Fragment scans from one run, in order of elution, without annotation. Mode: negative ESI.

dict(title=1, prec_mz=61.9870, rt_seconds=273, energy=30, mass=[61.9870], relInt=[100])

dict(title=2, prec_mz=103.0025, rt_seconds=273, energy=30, mass=[59.0125, 103.0023], relInt=[100, 6])

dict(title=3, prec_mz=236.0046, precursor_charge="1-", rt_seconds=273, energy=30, mass=[61.9870, 142.9976], relInt=[100, 11])

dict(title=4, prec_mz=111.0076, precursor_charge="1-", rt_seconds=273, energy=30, mass=[83.0126, 55.0176, 111.0078], relInt=[100, 27, 17])

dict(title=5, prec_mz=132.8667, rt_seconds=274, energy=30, mass=[132.8668, 75.0075, 72.9917, 115.0027, 71.0124], relInt=[100, 6, 4, 1, 1])

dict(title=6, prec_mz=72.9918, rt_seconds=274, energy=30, mass=[72.9918, 60.1419], relInt=[100, 4])

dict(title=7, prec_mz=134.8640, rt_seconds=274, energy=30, mass=[134.8643, 134.8933, 135.0496], relInt=[100, 11, 2])

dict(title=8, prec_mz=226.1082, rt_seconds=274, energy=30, mass=[154.1228, 182.1180, 226.1083, 180.1022, 72.0442, 57.0332], relInt=[100, 90, 81, 18, 4, 3])

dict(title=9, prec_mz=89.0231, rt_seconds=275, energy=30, mass=[89.0232, 59.0125, 60.9918], relInt=[100, 20, 4])

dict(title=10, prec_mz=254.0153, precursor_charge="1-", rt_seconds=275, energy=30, mass=[61.9870], relInt=[100])

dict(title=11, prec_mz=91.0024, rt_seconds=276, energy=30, mass=[67.7719, 83.0469, 62.2571], relInt=[100, 95, 87])

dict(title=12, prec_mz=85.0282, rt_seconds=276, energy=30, mass=[55.0177, 57.0332, 85.0283, 52.9080], relInt=[100, 29, 26, 15])

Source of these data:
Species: Arabidopsis thaliana
Acquired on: Thermo Q Exactive HF hybrid Orbitrap
Run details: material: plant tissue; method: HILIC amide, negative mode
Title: Arabidopsis Nit1 knockout metabolomics
Accession: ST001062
